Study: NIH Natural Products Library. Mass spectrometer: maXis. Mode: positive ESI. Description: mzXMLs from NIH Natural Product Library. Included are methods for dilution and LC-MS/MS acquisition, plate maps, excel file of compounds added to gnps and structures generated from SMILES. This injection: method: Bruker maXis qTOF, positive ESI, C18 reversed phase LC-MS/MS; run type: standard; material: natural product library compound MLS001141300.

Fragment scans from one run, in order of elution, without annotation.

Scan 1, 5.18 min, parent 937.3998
abundant (> 20 %): 135.006,174.053,174.091,189.106,363.149,374.150,383.147,391.167,419.202,479.782,562.205,747.309,767.696,937.394

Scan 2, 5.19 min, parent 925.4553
abundant (> 20 %): 174.092,734.351,922.014 | less abundant (5–20 %): 175.095,241.108,362.166,389.206,416.205,546.242,561.270,575.275,576.292,735.350,923.021

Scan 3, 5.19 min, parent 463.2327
abundant (> 20 %): 174.093 | less abundant (5–20 %): 123.116,130.061,159.069,175.096,176.094,177.096,216.121,227.093,229.110,303.857,372.151,385.167,388.171

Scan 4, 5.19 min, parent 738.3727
abundant (> 20 %): 160.076,161.083,169.989,174.090,216.129,333.070,391.215,403.108,417.195,516.232,563.982,575.044,638.254,735.371

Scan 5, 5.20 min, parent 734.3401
abundant (> 20 %): 160.077,174.091,230.130,241.106,242.128,265.211,329.243,357.087,361.145,373.165,387.134,387.162,561.270,734.351

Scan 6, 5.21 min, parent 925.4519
abundant (> 20 %): 174.091,402.192,677.967,734.342,735.350,789.978,921.862,922.001,923.010,923.419 | less abundant (5–20 %): 201.109,374.165,387.175,562.305

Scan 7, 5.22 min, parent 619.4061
abundant (> 20 %): 174.047,174.107,236.934,264.165,273.902,302.858,397.807,437.281,467.135,502.393,531.638,577.159,610.219,619.405

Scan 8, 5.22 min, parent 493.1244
abundant (> 20 %): 148.068,171.023,184.076,222.199,302.900,322.002,322.999,339.017,341.019,352.006,353.877,367.021,406.054,408.042

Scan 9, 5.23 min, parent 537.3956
abundant (> 20 %): 122.064,131.073,148.082,174.095,175.002,178.048,184.074,187.100,190.106,290.063,342.131,399.229,469.195,537.396

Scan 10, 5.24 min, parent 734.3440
abundant (> 20 %): 160.077,174.089,212.084,230.127,272.284,370.154,383.173,384.141,385.165,414.212,563.301,565.140,575.279,732.318

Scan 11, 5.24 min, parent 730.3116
abundant (> 20 %): 131.070,172.952,174.090,304.968,384.146,387.185,390.828,395.164,496.885,537.385,539.274,546.243,557.211,730.304

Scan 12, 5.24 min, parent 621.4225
abundant (> 20 %): 119.053,174.061,174.094,264.272,278.892,301.368,419.181,431.838,444.834,538.405,538.742,597.698,619.408,621.427

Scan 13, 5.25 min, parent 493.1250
abundant (> 20 %): 144.084,172.967,213.117,236.132,320.998,323.009,348.994,367.435,369.112,370.019,378.035,378.772,381.022,408.046

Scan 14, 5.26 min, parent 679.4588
abundant (> 20 %): 679.463 | less abundant (5–20 %): 136.074,147.069,149.955,152.941,160.079,174.094,190.081,289.867,371.126,383.746,398.259,404.027,545.368

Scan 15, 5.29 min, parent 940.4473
abundant (> 20 %): 174.091,218.106,227.103,258.121,377.161,379.181,390.186,405.176,539.232,550.246,552.264,553.259,768.387,940.448

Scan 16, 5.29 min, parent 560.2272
abundant (> 20 %): 116.075,143.068,159.068,174.092,174.126,210.086,255.159,344.122,359.155,360.152,361.158,383.118,387.135,415.242

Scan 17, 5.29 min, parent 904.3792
abundant (> 20 %): 135.004,160.077,174.053,174.091,201.103,358.162,360.196,531.096,531.245,532.244,537.377,559.278,584.243,706.302

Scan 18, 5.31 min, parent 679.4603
abundant (> 20 %): 679.465 | low abundance (≤ 5 %): 107.960,133.088,135.006,215.112,385.249,395.805,439.828,443.094,505.230,538.853,631.703,657.039,676.816

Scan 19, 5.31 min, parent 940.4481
abundant (> 20 %): 174.092,175.115,201.104,207.925,409.193,533.227,550.213,552.257,553.259,555.285,561.290,577.269,632.264,940.451

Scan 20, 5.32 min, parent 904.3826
abundant (> 20 %): 153.816,174.054,174.086,175.095,176.059,260.256,362.182,435.141,531.239,537.402,578.231,587.365,619.973,879.009

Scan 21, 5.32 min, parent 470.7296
abundant (> 20 %): 124.984,128.051,135.098,147.076,151.059,161.086,174.090,189.095,268.270,276.051,358.212,379.183,382.157,423.188

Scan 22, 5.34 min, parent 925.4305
abundant (> 20 %): 174.092,922.014,923.011,923.418,925.431 | less abundant (5–20 %): 321.928,331.118,387.150,537.408,543.998,677.967,769.995,789.996,923.514

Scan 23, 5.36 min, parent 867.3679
abundant (> 20 %): 453.168,454.170 | less abundant (5–20 %): 133.978,181.180,438.185,452.206,455.167,582.085 | low abundance (≤ 5 %): 258.048,320.214,329.339,366.024,456.166,625.461

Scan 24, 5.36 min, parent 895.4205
abundant (> 20 %): 174.095,175.097,197.135,300.867,301.126,301.181,348.180,375.166,376.185,475.727,537.380,548.274,727.328,893.400

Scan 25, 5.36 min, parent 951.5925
abundant (> 20 %): 437.194 | less abundant (5–20 %): 101.962,174.081,266.239,368.034,390.178,438.195,439.207,440.204,529.946,536.209,537.379,649.251,693.135

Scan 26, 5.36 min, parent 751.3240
abundant (> 20 %): 158.966,159.028,159.066,225.086,228.118,358.023,359.161,361.178,387.204,437.196,437.232,577.178,581.115,734.333

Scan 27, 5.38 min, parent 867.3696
abundant (> 20 %): 453.168,454.172 | less abundant (5–20 %): 455.167,456.169 | low abundance (≤ 5 %): 457.175

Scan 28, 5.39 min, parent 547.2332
abundant (> 20 %): 101.129,159.072,174.092,213.103,223.092,227.082,239.085,309.177,330.128,357.126,372.169,383.126,398.142,400.171

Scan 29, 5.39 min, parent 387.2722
abundant (> 20 %): 105.068,123.120,139.113,141.132,142.084,163.130,165.058,185.125,229.114,242.090,247.157,250.923,281.143,387.270

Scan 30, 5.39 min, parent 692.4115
abundant (> 20 %): 143.073,359.131,437.193,503.330,565.139 | less abundant (5–20 %): 182.083,253.950,325.657,338.836,386.163,438.197,454.180,577.111,610.406

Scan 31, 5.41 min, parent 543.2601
abundant (> 20 %): 119.061,147.056,160.076,163.122,174.090,217.101,218.100,227.081,244.108,265.178,336.173,337.170,398.153,399.153

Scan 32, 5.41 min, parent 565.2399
abundant (> 20 %): 140.082,144.084,144.919,209.083,215.065,239.117,373.137,375.133,376.123,418.842,437.197,507.764,563.374,565.243

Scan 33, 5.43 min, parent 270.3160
abundant (> 20 %): 117.959,135.049,138.961,156.175,158.191,168.998,171.069,178.979,186.061,188.143,225.092,246.057,270.312

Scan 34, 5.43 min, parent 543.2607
abundant (> 20 %): 147.054,217.087,244.107,398.151,399.156 | less abundant (5–20 %): 119.057,248.803,355.132,367.131,369.146,370.153,371.158,383.123,442.825

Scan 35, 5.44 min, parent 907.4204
abundant (> 20 %): 107.968,160.079,346.118,354.143,360.169,373.076,385.157,426.202,453.175,538.404,548.263,558.244,717.313,787.663

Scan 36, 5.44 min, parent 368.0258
abundant (> 20 %): 242.083 | less abundant (5–20 %): 108.001,111.912,113.042,158.945,163.006,164.856,216.079,241.073,243.086,323.013,339.012,341.012,349.012

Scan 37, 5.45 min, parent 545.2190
abundant (> 20 %): 148.063,227.079,250.271,337.132,355.134,366.123,370.155,398.150,399.154,400.155 | less abundant (5–20 %): 174.091,217.105,353.163,368.905

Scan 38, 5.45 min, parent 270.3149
abundant (> 20 %): 117.929,134.948,148.965,150.881,156.180,158.193,161.010,166.062,176.977,210.112,244.098,263.173,267.865,270.312

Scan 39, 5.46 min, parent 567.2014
abundant (> 20 %): 160.074,171.145,259.069,288.922,311.927,381.457,399.257,422.943,437.211,457.942,468.234,564.388,565.254,567.204

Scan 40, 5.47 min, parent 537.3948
abundant (> 20 %): 128.951,173.075,175.097,191.095,209.098,214.112,220.012,328.963,381.107,402.230,408.477,488.342,517.362,537.396

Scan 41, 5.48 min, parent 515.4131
abundant (> 20 %): 109.105,143.014,145.013,160.077,169.994,174.095,184.990,199.045,236.965,259.047,300.142,352.106,401.220,434.091

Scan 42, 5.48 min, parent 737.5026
abundant (> 20 %): 737.500 | less abundant (5–20 %): 292.874,331.209,384.889,402.182,434.925,489.024,517.222,550.750,554.409,562.239,565.129,571.712,693.073

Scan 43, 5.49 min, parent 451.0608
abundant (> 20 %): 112.113,198.106,215.124,237.967,238.066,242.081,264.220,284.135,312.135,321.005,322.994,323.020,339.014,341.011

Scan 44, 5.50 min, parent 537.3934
abundant (> 20 %): 119.016,148.073,159.066,168.069,218.809,374.804,455.123,466.973,537.396 | less abundant (5–20 %): 107.966,164.917,320.218,343.137,481.820

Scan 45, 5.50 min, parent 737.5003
abundant (> 20 %): 737.501 | less abundant (5–20 %): 174.053,284.048,353.919,379.160,381.994,406.175,437.198,486.356,490.178,538.396,572.679,585.105,728.263

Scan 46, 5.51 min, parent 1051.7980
abundant (> 20 %): 537.398,538.400,539.396 | less abundant (5–20 %): 128.954,291.112,321.880,343.166,528.376,534.824,605.681,653.905,671.324,761.834,764.231

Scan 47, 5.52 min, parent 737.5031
abundant (> 20 %): 737.505 | low abundance (≤ 5 %): 165.017,216.115,273.165,274.892,332.852,396.720,434.315,440.818,474.331,497.152,531.964,667.456,735.688

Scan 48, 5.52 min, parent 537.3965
abundant (> 20 %): 130.998,174.096,194.070,223.027,277.080,278.079,290.067,303.170,304.892,308.037,400.786,475.237,535.831,537.394

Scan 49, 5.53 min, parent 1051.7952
abundant (> 20 %): 229.159,262.105,329.028,402.996,438.181,439.190,536.251,537.393,538.403,540.411,542.236,736.023,840.289,968.881

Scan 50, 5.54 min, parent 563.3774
abundant (> 20 %): 162.093,174.096,175.057,201.097,213.080,323.943,334.892,380.086,396.150,409.261,453.825,482.724,561.446,563.371

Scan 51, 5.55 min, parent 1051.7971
abundant (> 20 %): 129.051,181.890,537.393,538.388,538.419,541.438,657.850 | less abundant (5–20 %): 314.993,437.201,438.143,550.978,595.161,623.660,793.539

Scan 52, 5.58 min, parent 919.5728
abundant (> 20 %): 175.988,359.961,433.954,471.742,515.991,529.130,537.387,538.442,639.661,677.982,770.692,789.971,791.005,864.308

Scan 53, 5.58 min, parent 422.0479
abundant (> 20 %): 140.030,180.043,189.002,222.956,224.957,235.127,242.082,243.082,320.992,322.999,324.004,341.020,382.881,409.044

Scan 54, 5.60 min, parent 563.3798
abundant (> 20 %): 157.984,159.071,174.089,175.091,214.917,264.929,304.961,322.916,337.146,349.202,386.363,430.123,450.152,563.379

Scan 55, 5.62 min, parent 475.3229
abundant (> 20 %): 186.088,201.990,220.937,229.129,251.059,295.184,317.197,349.135,370.884,411.321,472.987,475.324 | less abundant (5–20 %): 375.178

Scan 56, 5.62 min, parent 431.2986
abundant (> 20 %): 105.064,133.065,160.079,202.120,218.182,234.995,265.204,296.186,300.094,312.265,325.316,355.861,406.797,431.295

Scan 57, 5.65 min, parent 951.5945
abundant (> 20 %): 437.194,537.389 | less abundant (5–20 %): 203.069,303.118,317.208,343.812,431.180,435.174,438.199,439.193,538.399,539.401,631.778,647.315

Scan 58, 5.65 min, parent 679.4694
abundant (> 20 %): 102.066,117.061,145.903,174.091,268.892,282.908,311.889,507.818,511.354,523.223,553.851,597.868,599.968,653.030

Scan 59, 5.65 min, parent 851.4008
abundant (> 20 %): 151.071,337.107,338.112,346.185,371.206,437.194,438.189,511.125,538.403,546.740,585.008,636.700,639.063,801.329

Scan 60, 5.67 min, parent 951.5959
abundant (> 20 %): 232.916,289.935,303.118,395.156,437.195,438.194,537.399,538.410,539.404,731.053,819.745,832.185,844.228,845.680

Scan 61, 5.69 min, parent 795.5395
abundant (> 20 %): 155.100,795.546 | less abundant (5–20 %): 179.093,280.837,294.934,323.156,371.997,537.401,565.126,592.179,600.817,657.299,751.083,764.533

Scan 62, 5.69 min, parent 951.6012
abundant (> 20 %): 123.945,379.931,435.171,437.197,496.025,537.402,538.403,555.093,581.082,664.257,677.681,721.880,755.021,812.286

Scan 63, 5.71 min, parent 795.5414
abundant (> 20 %): 795.544 | less abundant (5–20 %): 224.972,271.172,283.213,297.901,331.139,357.154,372.837,407.174,437.189,487.251,538.363,563.366,793.393

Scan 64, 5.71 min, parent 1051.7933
abundant (> 20 %): 537.398,538.399,539.377 | less abundant (5–20 %): 275.235,288.925,369.212,411.313,499.283,537.292,572.768,616.889,863.225,882.269,892.074

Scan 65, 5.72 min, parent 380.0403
abundant (> 20 %): 177.899,187.124,242.088,243.089,244.091,298.187,305.204,323.001,323.996,339.016,339.053,340.138 | less abundant (5–20 %): 242.303,341.009

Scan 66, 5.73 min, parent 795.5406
abundant (> 20 %): 795.545 | less abundant (5–20 %): 166.092,174.092,344.912,372.680,382.896,531.192,580.223,604.700,662.016,663.087,701.976,746.109,791.841

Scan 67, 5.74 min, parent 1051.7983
abundant (> 20 %): 537.394,538.397 | less abundant (5–20 %): 158.870,308.278,371.233,410.062,412.415,537.301,539.394,540.100,580.218,583.857,738.821,778.273

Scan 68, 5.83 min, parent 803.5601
abundant (> 20 %): 537.396,538.398,539.400 | less abundant (5–20 %): 111.045,129.986,158.963,289.159,290.147,372.139,495.790,527.891,537.279,590.074,696.971

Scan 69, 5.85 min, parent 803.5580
abundant (> 20 %): 537.395,538.401,539.391 | less abundant (5–20 %): 222.905,240.955,284.152,302.858,337.106,359.920,399.822,421.944,522.508,537.500,570.746

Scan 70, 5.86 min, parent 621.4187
abundant (> 20 %): 134.999,193.051,220.993,228.118,240.952,248.201,322.823,332.125,410.163,465.134,536.960,578.341,619.401,621.419

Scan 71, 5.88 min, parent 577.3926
abundant (> 20 %): 372.161,554.300,577.391 | less abundant (5–20 %): 135.005,235.096,300.890,313.916,339.837,365.176,386.155,399.861,400.180,408.846,575.375

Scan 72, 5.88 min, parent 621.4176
abundant (> 20 %): 240.958,242.957,537.390,538.395,621.412 | less abundant (5–20 %): 255.007,302.117,314.174,343.077,383.878,412.136,538.433,579.303,619.417

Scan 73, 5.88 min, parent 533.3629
abundant (> 20 %): 134.998,144.931,209.115,212.037,259.941,304.141,369.207,372.173,385.166,444.171,533.361 | less abundant (5–20 %): 203.103,265.149,518.172

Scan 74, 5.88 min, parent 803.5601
abundant (> 20 %): 537.393,538.390,563.891 | less abundant (5–20 %): 232.937,240.961,289.130,290.199,379.287,394.847,484.593,537.464,636.760,656.263,801.488

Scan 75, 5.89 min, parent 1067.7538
abundant (> 20 %): 245.948,313.181,351.213,377.189,437.168,472.113,487.783,537.386,553.374,554.382,554.820,754.035,844.875,867.141

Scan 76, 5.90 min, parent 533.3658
abundant (> 20 %): 173.111,229.108,233.101,247.245,248.800,253.012,295.940,376.953,443.089,476.196,490.217,499.008,513.124,533.370

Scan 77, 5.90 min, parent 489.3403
abundant (> 20 %): 203.137,242.081,242.100,258.307,281.050,290.067,308.765,316.170,367.145,383.144,401.149,406.056,419.197,456.763

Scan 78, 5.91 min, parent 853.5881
abundant (> 20 %): 205.139,299.201,301.195,304.891,377.038,408.882,420.825,440.162,554.727,607.111,723.286,796.272,807.991,853.577

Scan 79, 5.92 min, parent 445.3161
abundant (> 20 %): 445.312 | less abundant (5–20 %): 100.117,129.019,192.946,205.901,232.959,242.087,294.838,301.112,311.140,327.178,379.085,403.128,425.004

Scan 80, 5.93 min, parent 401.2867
abundant (> 20 %): 254.896,283.264,297.871,401.291 | less abundant (5–20 %): 102.093,122.036,207.031,209.043,283.813,284.270,358.163,363.163,389.675,396.696

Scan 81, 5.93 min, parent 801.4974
abundant (> 20 %): 156.954,466.947,529.630,537.399,538.394,539.377,539.405,801.501 | less abundant (5–20 %): 144.972,265.856,434.771,486.830,512.138,762.410

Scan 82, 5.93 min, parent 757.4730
abundant (> 20 %): 757.472 | less abundant (5–20 %): 101.057,125.069,158.966,199.101,202.808,226.959,239.748,350.907,357.139,385.905,401.754,696.587,755.616

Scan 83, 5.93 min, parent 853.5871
abundant (> 20 %): 289.159,343.230,618.774,636.419,853.586 | less abundant (5–20 %): 273.185,337.212,414.184,454.842,552.713,667.343,698.211,719.320,846.802

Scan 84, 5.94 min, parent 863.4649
abundant (> 20 %): 196.169,407.182,427.856,438.868,483.061,517.172,526.223,537.393,538.397,539.383,566.707,616.830,726.078,736.946

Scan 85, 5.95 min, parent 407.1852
abundant (> 20 %): 101.946,119.094,137.092,189.029,238.096,254.829,270.176,273.102,276.924,405.184,405.252,407.186 | less abundant (5–20 %): 232.949 | low abundance (≤ 5 %): 159.956

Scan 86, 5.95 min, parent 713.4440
abundant (> 20 %): 713.452 | less abundant (5–20 %): 199.096,203.058,244.950,261.960,271.146,287.148,329.241,331.176,371.165,479.232,508.226,601.289,651.281

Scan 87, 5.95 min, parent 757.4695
abundant (> 20 %): 407.198,537.370,757.473 | less abundant (5–20 %): 119.086,220.939,347.163,375.259,378.198,390.174,509.618,535.241,620.319,625.301,657.196

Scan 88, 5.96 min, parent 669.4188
abundant (> 20 %): 669.420 | less abundant (5–20 %): 185.074,342.211,375.205,537.378 | low abundance (≤ 5 %): 111.038,183.068,183.100,191.057,226.953,371.187,538.396,598.340,635.344

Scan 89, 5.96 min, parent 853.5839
abundant (> 20 %): 107.962,245.932,259.126,261.969,281.070,338.126,339.151,346.959,407.192,433.941,537.397,538.404,817.358,841.009

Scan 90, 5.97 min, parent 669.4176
abundant (> 20 %): 669.415 | less abundant (5–20 %): 156.081,179.016,214.118,216.096,225.050,331.169,357.162,373.383,405.810,413.759,448.098,464.262,523.588

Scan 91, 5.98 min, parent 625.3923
abundant (> 20 %): 625.393 | less abundant (5–20 %): 128.958,142.061,172.071,257.144,261.110,354.826,410.962,435.440,471.167,539.218,554.301,622.101,622.448
